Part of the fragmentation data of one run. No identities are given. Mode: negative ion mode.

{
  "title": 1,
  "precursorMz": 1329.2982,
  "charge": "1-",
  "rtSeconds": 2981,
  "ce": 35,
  "m_z": [435.236, 463.047, 541.295, 586.557, 605.364, 606.140, 617.145, 618.192, 635.073, 645.559, 660.324, 677.307, 678.335, 679.204, 855.408, 1142.276, 1279.442],
  "intensity": [13, 18, 11, 5, 98, 50, 8, 12, 42, 9, 12, 79, 100, 18, 10, 10, 8]
}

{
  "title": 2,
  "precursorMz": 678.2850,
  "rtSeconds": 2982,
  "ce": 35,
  "m_z": [299.206, 489.181, 521.154, 544.482, 563.921, 585.230, 586.380, 617.342, 618.289, 627.773, 628.606, 645.394, 646.266, 659.391, 660.352],
  "intensity": [2, 3, 5, 3, 7, 16, 13, 38, 48, 14, 8, 39, 100, 3, 15]
}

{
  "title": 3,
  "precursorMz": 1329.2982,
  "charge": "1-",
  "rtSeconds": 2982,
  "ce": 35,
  "m_z": [491.412, 587.303, 606.078, 635.502, 678.099, 678.941, 843.825, 1209.357, 1268.922, 1297.720],
  "intensity": [28, 59, 95, 46, 59, 36, 100, 62, 31, 54]
}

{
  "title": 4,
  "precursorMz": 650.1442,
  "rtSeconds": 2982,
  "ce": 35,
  "m_z": [193.100, 269.141, 284.211, 285.265, 298.981, 311.174, 420.720, 428.134, 472.744, 474.305, 475.023, 487.415, 488.397, 505.337, 509.277, 512.557, 513.554, 518.342, 527.535, 531.061, 541.434, 547.198, 557.206, 564.263, 587.290, 588.280, 590.281, 605.029, 606.289, 607.110, 608.454, 613.069, 614.123, 631.085, 632.269, 634.967],
  "intensity": [5, 2, 2, 3, 9, 3, 3, 4, 11, 18, 3, 3, 18, 4, 18, 4, 4, 5, 6, 5, 2, 15, 3, 6, 10, 8, 100, 4, 18, 7, 30, 5, 15, 10, 61, 30]
}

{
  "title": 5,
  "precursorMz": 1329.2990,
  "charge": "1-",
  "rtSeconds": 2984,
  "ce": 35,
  "m_z": [462.197, 490.050, 520.482, 605.347, 606.351, 635.140, 646.245, 677.231, 678.252, 697.277, 876.582, 1287.597, 1298.086, 1310.517],
  "intensity": [12, 13, 6, 79, 72, 23, 20, 86, 100, 9, 21, 12, 18, 23]
}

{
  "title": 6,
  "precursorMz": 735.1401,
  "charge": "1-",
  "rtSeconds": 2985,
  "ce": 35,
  "m_z": [647.173],
  "intensity": [100]
}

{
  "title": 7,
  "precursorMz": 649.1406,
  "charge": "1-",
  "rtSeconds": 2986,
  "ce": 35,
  "m_z": [284.124, 293.182, 309.133, 314.176, 314.979, 329.383, 455.415, 457.193, 473.233, 487.466, 488.720, 492.351, 517.336, 519.026, 563.291, 569.680, 587.222, 588.371, 589.348, 590.252, 604.035, 605.376, 606.204, 606.934, 608.114, 614.436, 622.735, 629.651, 631.286, 635.170],
  "intensity": [3, 9, 5, 11, 14, 4, 5, 8, 72, 11, 10, 5, 12, 12, 7, 8, 6, 28, 50, 91, 3, 18, 24, 15, 55, 5, 17, 9, 100, 7]
}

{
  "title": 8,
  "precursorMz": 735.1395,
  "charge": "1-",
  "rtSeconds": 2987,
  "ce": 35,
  "m_z": [647.086],
  "intensity": [100]
}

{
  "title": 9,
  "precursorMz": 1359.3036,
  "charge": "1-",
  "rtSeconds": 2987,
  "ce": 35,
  "m_z": [575.591, 605.391, 634.869, 689.493, 1005.464, 1022.949, 1183.599, 1251.455, 1326.148],
  "intensity": [46, 41, 25, 20, 24, 100, 25, 64, 52]
}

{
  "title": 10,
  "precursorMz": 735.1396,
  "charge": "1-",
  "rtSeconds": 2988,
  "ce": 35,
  "m_z": [647.168],
  "intensity": [100]
}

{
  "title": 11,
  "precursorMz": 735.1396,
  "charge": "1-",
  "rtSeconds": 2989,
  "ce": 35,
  "m_z": [257.261, 559.239, 591.278, 615.549, 647.638, 648.305, 650.168, 673.142, 691.623, 717.285],
  "intensity": [2, 4, 6, 4, 26, 100, 2, 2, 4, 4]
}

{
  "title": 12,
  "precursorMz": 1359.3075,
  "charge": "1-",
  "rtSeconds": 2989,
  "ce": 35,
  "m_z": [635.149, 636.139, 677.160],
  "intensity": [99, 100, 29]
}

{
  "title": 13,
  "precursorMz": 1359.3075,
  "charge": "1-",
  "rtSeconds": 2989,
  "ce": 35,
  "m_z": [575.295, 593.132, 635.184, 636.028, 678.714, 1018.643, 1165.697, 1267.834, 1270.554, 1316.055, 1342.530],
  "intensity": [18, 8, 100, 6, 9, 7, 4, 2, 2, 4, 3]
}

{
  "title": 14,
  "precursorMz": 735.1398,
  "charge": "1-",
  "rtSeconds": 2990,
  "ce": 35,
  "m_z": [647.150, 648.195],
  "intensity": [100, 26]
}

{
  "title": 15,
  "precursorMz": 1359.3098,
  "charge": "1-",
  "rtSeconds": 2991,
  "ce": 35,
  "m_z": [635.074, 676.335, 677.590, 678.521, 1314.375, 1339.957],
  "intensity": [35, 59, 31, 49, 100, 17]
}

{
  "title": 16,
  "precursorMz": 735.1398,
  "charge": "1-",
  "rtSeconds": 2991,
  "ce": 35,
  "m_z": [589.067, 647.163, 648.146, 649.187, 692.711],
  "intensity": [2, 9, 12, 100, 2]
}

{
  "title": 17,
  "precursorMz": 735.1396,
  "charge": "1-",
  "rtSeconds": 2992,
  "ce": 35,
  "m_z": [647.137],
  "intensity": [100]
}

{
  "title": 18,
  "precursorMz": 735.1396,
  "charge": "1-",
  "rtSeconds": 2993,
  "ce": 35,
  "m_z": [647.192, 648.332, 649.228, 719.379],
  "intensity": [13, 18, 100, 4]
}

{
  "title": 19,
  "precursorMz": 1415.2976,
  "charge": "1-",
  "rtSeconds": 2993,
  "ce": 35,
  "m_z": [1278.237, 1365.505],
  "intensity": [100, 47]
}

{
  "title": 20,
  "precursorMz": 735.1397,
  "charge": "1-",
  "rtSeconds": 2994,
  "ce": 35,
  "m_z": [647.182, 648.363, 649.142],
  "intensity": [11, 13, 100]
}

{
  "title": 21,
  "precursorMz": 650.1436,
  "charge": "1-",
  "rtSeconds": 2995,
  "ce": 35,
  "m_z": [473.225, 474.377, 587.450, 588.211, 589.180, 590.303, 605.953, 607.224, 608.292, 632.268],
  "intensity": [4, 8, 2, 11, 22, 100, 3, 11, 48, 3]
}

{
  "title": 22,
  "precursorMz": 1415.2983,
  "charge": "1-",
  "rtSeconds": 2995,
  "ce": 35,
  "m_z": [677.007, 869.038, 1275.532, 1369.247],
  "intensity": [76, 68, 87, 100]
}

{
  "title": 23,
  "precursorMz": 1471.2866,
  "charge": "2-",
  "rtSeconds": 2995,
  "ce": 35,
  "m_z": [586.921, 619.195, 647.199, 690.156, 1163.347, 1285.138, 1340.252],
  "intensity": [100, 38, 35, 20, 50, 72, 29]
}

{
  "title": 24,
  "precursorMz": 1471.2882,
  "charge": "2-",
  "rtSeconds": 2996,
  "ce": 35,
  "m_z": [1426.324, 1452.532],
  "intensity": [100, 82]
}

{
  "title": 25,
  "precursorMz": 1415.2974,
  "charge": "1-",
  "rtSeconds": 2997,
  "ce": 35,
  "m_z": [763.161, 979.906, 1211.042, 1256.473, 1324.019, 1370.415],
  "intensity": [69, 68, 53, 30, 73, 100]
}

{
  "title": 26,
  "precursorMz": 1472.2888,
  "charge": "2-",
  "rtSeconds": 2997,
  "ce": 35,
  "m_z": [455.448, 472.955, 545.100, 587.213, 605.055, 647.203, 734.802, 1426.646],
  "intensity": [6, 3, 2, 56, 13, 100, 26, 15]
}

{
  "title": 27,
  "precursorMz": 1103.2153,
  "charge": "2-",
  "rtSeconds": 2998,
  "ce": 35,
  "m_z": [419.212, 469.139, 605.247, 663.644, 713.011, 724.408, 853.307, 881.629, 921.465, 927.267, 1015.414, 1041.210, 1041.873, 1059.432, 1084.880],
  "intensity": [14, 14, 51, 26, 42, 13, 13, 15, 23, 31, 31, 99, 15, 41, 100]
}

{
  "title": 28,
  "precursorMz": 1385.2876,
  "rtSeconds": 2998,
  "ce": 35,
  "m_z": [420.269, 1069.618, 1223.381, 1297.283, 1339.599],
  "intensity": [16, 35, 87, 50, 100]
}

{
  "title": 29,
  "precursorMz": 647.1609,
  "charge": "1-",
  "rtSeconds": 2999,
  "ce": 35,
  "m_z": [473.325, 587.310, 588.367, 589.209, 605.306, 606.389, 607.192],
  "intensity": [2, 9, 26, 100, 3, 14, 42]
}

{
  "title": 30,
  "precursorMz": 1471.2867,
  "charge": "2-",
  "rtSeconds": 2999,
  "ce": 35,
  "m_z": [518.926, 1209.342],
  "intensity": [66, 100]
}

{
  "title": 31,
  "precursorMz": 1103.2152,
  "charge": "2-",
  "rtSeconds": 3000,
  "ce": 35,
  "m_z": [352.291, 448.815, 470.104, 599.268, 605.497, 674.627, 703.473, 727.658, 821.313, 845.393, 846.707, 897.533, 903.971, 923.594, 926.306, 941.397, 1045.516, 1058.220, 1059.337, 1069.626, 1085.600],
  "intensity": [48, 11, 9, 12, 49, 22, 23, 100, 45, 34, 11, 51, 31, 85, 8, 47, 25, 31, 66, 29, 59]
}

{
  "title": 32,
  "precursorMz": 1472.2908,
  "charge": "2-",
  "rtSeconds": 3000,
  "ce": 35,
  "m_z": [545.194, 587.151, 605.224, 647.132, 734.923, 790.327, 1426.141, 1427.047],
  "intensity": [4, 58, 10, 100, 25, 2, 7, 4]
}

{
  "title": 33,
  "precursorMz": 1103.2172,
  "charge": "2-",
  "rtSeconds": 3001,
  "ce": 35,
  "m_z": [375.201, 381.391, 399.400, 427.576, 505.400, 629.447, 783.290, 786.495, 803.098, 927.166, 939.389, 952.110, 959.401, 1015.364, 1040.865, 1044.887, 1054.937, 1059.140, 1067.426, 1084.379, 1085.432],
  "intensity": [57, 59, 20, 71, 56, 22, 20, 51, 24, 87, 63, 38, 100, 32, 42, 38, 65, 89, 18, 64, 20]
}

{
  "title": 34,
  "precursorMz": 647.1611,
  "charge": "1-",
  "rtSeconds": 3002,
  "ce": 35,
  "m_z": [473.237, 587.427, 588.423, 589.205, 606.327, 607.191],
  "intensity": [3, 7, 19, 100, 7, 57]
}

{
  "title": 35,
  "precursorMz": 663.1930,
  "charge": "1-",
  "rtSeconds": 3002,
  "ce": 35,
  "m_z": [545.292, 563.133, 605.261, 619.155, 645.222],
  "intensity": [18, 7, 8, 100, 27]
}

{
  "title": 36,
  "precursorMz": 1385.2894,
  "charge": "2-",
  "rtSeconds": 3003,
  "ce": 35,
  "m_z": [647.369, 661.381, 685.666, 1056.019],
  "intensity": [100, 23, 89, 35]
}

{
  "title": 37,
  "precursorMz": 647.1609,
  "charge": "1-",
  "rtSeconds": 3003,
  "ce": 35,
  "m_z": [473.351, 587.160, 588.362, 589.268, 605.104, 606.396, 607.292, 631.322],
  "intensity": [3, 7, 18, 100, 2, 10, 52, 2]
}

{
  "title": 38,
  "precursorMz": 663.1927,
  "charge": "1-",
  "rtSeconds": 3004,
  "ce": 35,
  "m_z": [545.189, 563.146, 605.132, 619.265, 645.140],
  "intensity": [15, 8, 3, 100, 47]
}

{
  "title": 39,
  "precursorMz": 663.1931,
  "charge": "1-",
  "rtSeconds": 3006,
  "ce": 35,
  "m_z": [545.152, 563.246, 605.199, 619.243, 645.215],
  "intensity": [15, 6, 3, 100, 38]
}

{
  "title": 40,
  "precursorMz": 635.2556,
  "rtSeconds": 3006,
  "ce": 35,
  "m_z": [284.103, 299.108, 341.054, 473.102, 491.353, 503.087, 533.208, 573.340, 575.243, 593.199],
  "intensity": [21, 100, 5, 6, 48, 3, 29, 8, 32, 32]
}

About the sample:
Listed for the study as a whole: Petroselinum crispum, blank sample
MS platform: LTQ-FT (Thermo Fisher Scientific)
This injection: cultivar: Paramount; organism: Petroselinum crispum; treatment: greenhouse grown; tissue: shoot
Dataset: LC-MS analysis of parsley
